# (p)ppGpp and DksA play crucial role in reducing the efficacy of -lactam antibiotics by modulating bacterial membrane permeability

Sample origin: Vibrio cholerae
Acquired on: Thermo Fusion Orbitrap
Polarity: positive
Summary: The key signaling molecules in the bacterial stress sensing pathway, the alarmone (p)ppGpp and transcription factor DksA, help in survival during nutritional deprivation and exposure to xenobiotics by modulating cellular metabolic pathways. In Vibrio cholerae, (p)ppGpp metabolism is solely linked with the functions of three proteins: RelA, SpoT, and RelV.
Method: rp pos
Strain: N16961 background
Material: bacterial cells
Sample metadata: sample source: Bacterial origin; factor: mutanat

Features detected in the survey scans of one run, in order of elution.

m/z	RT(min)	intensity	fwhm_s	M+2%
105.0034	2.40	2.4e4	134	-
177.9560	2.40	2.2e4	140	-
141.0910	2.40	1.1e4	16	-
115.0389	2.40	6.4e3	14	-
520.1394	2.40	4.2e3	19	-
128.1071	2.40	4.0e3	23	-
105.9349	2.40	3.9e3	53	-
257.2112	2.40	3.7e3	18	-
316.1333	2.40	3.2e3	14	-
267.0588	2.43	1.5e4	16	-
348.0705	2.43	1.3e4	27	-
171.1744	2.43	1.2e4	147	-
245.0768	2.43	1.1e4	12	-
203.1795	2.43	7.7e3	418	-
237.1845	2.43	5.7e3	44	-
118.0500	2.43	5.1e3	39	-
394.3469	2.43	4.9e3	27	-
236.2091	2.43	4.1e3	27	-
269.1608	2.43	3.9e3	9	-
191.1431	2.43	2.9e3	18	-
118.9427	2.46	3.0e4	117	-
271.2632	2.46	1.9e4	161	-
225.2213	2.46	9.4e3	214	-
209.1900	2.46	8.9e3	425	-
100.0839	2.46	7.4e3	180	-
165.1387	2.46	6.7e3	409	-
256.1601	2.46	4.4e3	19	-
144.1101	2.46	4.1e3	21	-
280.0968	2.46	3.9e3	14	-
175.1118	2.46	3.5e3	11	-
145.1224	2.49	2.5e4	143	-
164.9481	2.49	9.4e3	124	-
125.1326	2.49	7.9e3	141	-
86.1047	2.49	6.3e3	216	-
141.0659	2.49	4.3e3	34	-
267.2683	2.49	3.7e3	23	-
120.0198	2.49	3.6e3	30	-
213.9227	2.49	3.4e3	12	-
174.0761	2.49	3.2e3	9	-
111.0234	2.52	2.0e4	210	-
87.0442	2.52	1.7e4	255	-
152.9975	2.52	1.3e4	102	-
286.2822	2.52	5.5e3	28	-
594.1584	2.52	4.7e3	12	-
250.1884	2.52	4.5e3	37	-
297.2789	2.52	4.5e3	25	-
107.9506	2.52	3.9e3	23	-
250.2014	2.52	3.8e3	14	-
391.1088	2.55	1.5e4	154	-
255.2683	2.55	1.3e4	148	-
131.1067	2.55	6.2e3	101	-
174.1278	2.55	5.1e3	64	-
285.2425	2.55	4.3e3	16	-
106.0042	2.55	4.2e3	39	-
235.1905	2.55	3.0e3	16	-
173.1536	2.58	7.9e3	117	-
226.1591	2.58	3.9e3	28	-
203.1067	2.58	3.7e3	32	-
535.1883	2.61	8.3e3	21	-
179.1066	2.61	6.8e3	78	-
223.1602	2.61	5.0e3	14	-
251.2007	2.61	4.3e3	23	-
617.1975	2.61	3.1e3	14	-
149.9611	2.64	3.4e4	141	-
136.0757	2.64	2.3e4	12	-
135.0805	2.64	2.1e4	216	-
141.0910	2.64	1.4e4	19	-
123.0441	2.64	1.1e4	12	-
183.1015	2.64	9.7e3	25	-
275.1602	2.64	7.0e3	18	-
223.1693	2.64	5.9e3	133	-
143.9591	2.64	5.2e3	89	-
143.1179	2.64	4.5e3	9	-
672.1791	2.64	4.3e3	7	-
113.9638	2.64	4.0e3	55	-
161.1173	2.64	3.6e3	50	-
120.9809	2.67	2.4e4	138	-
90.9478	2.67	1.1e4	92	-
149.0449	2.67	9.2e3	163	-
336.5932	2.67	8.5e3	12	-
126.0550	2.67	6.3e3	168	-
239.2370	2.67	6.2e3	193	-
392.2878	2.67	4.4e3	57	-
163.0390	2.67	4.1e3	11	-
151.9746	2.67	3.5e3	18	-
139.1482	2.70	9.9e3	299	-
431.0682	2.70	6.8e3	122	-
234.9517	2.70	5.0e3	23	-
93.0128	2.70	4.8e3	12	-
203.1431	2.70	4.8e3	80	-
237.1846	2.70	4.3e3	19	-
158.0812	2.70	3.6e3	58	-
121.0166	2.70	3.4e3	25	-
136.9532	2.72	1.6e4	117	-
125.0026	2.72	8.5e3	92	-
278.1833	2.72	5.6e3	94	-
115.0503	2.72	4.2e3	14	-
72.0890	2.72	3.8e3	18	-
142.1308	2.72	3.3e3	25	-
225.0604	2.75	2.2e4	191	-
